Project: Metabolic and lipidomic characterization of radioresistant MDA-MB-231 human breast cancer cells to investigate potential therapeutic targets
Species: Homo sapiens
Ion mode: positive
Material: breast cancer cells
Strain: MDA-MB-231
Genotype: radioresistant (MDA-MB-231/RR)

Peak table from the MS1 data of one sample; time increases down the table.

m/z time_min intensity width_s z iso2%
894.7 1.22 2.2e4 6 - -
779.3 1.22 2.2e4 1 - -
826.3 1.22 2.0e4 7 - -
1036.2 1.22 3.9e4 2 - -
748.6 1.22 2.7e4 8 - -
703.6 1.22 2.7e4 5 - -
522.5 1.22 2.2e4 2 - -
590.6 1.22 2.3e4 1 - -
630.9 1.22 2.1e4 10 - -
756.5 1.22 2.1e4 2 - -
616.5 1.22 2.1e4 3 - -
629.2 1.22 2.0e4 1 - -
792.1 1.22 2.0e4 2 - -
592.5 1.22 3.9e4 4 - -
611.9 1.22 3.2e4 10 - -
584.7 1.22 2.9e4 2 - -
762.9 1.22 2.7e4 1 1 -
733.4 1.22 2.5e4 6 - -
733.2 1.22 2.4e4 3 - -
829.6 1.22 2.0e4 2 - -
576.7 1.22 3.6e4 4 - -
1035.6 1.22 3.4e4 3 - -
623.1 1.22 2.6e4 4 - -
796.3 1.22 2.5e4 8 - -
685.1 1.22 2.3e4 9 - -
642.5 1.22 2.2e4 4 - -
582.3 1.22 2.1e4 1 - -
823.6 1.22 2.0e4 3 - -
608.4 1.23 3.7e4 3 - -
579.8 1.23 3.0e4 7 - -
784.2 1.23 2.8e4 8 - -
590.7 1.23 2.7e4 12 - -
824.7 1.23 2.7e4 7 - -
641.3 1.23 2.6e4 9 - -
945.1 1.23 2.1e4 2 - -
734.6 1.23 3.3e4 7 - -
820.8 1.23 2.9e4 5 - -
585.9 1.23 2.6e4 6 - -
562.6 1.23 2.4e4 1 - -
632.9 1.23 2.0e4 8 - -
825.8 1.23 2.8e4 4 - -
1168.3 1.23 2.6e4 5 1 -
563.5 1.23 2.5e4 1 - -
564.1 1.23 2.3e4 7 - -
596.9 1.23 2.2e4 11 - -
628.9 1.23 2.0e4 4 - -
624.8 1.23 3.3e4 10 - -
616.9 1.23 2.1e4 9 - -
1033.9 1.23 2.0e4 5 - -
720.3 1.23 3.9e4 4 - -
1036.0 1.23 3.1e4 5 - -
596.1 1.23 2.8e4 7 - -
1035.7 1.23 2.8e4 8 - -
811.7 1.23 2.3e4 8 - -
615.2 1.23 2.2e4 3 - -
484.8 1.23 2.1e4 6 - -
687.9 1.23 2.0e4 4 - -
677.3 1.23 2.0e4 3 - -
762.5 1.24 3.3e4 9 - -
533.1 1.24 2.4e4 5 - -
563.2 1.24 4.2e4 4 - -
595.6 1.24 3.1e4 11 - -
810.8 1.24 2.6e4 3 - -
692.6 1.24 2.0e4 3 - -
827.1 1.24 2.0e4 6 - -
758.3 1.24 4.0e4 7 - -
816.7 1.24 3.7e4 13 - -
832.9 1.24 3.3e4 12 - -
613.1 1.24 3.0e4 3 - -
896.6 1.24 2.6e4 4 - -
625.4 1.24 2.6e4 1 - -
687.2 1.24 2.5e4 4 - -
836.1 1.24 2.4e4 12 - -
703.3 1.24 2.3e4 3 - -
815.6 1.24 3.3e4 2 - -
607.7 1.24 3.3e4 13 - -
774.2 1.24 2.6e4 7 - -
1037.6 1.24 2.4e4 8 - -
795.7 1.24 2.4e4 7 - -
684.5 1.24 2.3e4 2 - -
614.1 1.24 2.0e4 3 - -
834.1 1.24 2.9e4 4 - -
783.6 1.24 2.2e4 7 - -
591.4 1.24 2.1e4 5 - -
642.2 1.24 2.1e4 6 - -
600.9 1.24 2.0e4 5 - -
718.3 1.24 2.0e4 4 - -
798.9 1.25 3.2e4 3 - -
1034.7 1.25 2.5e4 9 - -
797.2 1.25 2.4e4 3 - -
685.4 1.25 2.3e4 1 - -
701.7 1.25 2.2e4 4 - -
749.5 1.25 2.0e4 4 - -
987.3 1.25 2.0e4 5 - -
656.8 1.25 2.0e4 2 - -
985.3 1.25 3.4e4 4 - -
768.5 1.25 3.0e4 3 1 -
1036.5 1.25 2.8e4 10 - -
808.5 1.25 2.7e4 6 - -
551.2 1.25 2.4e4 3 - -
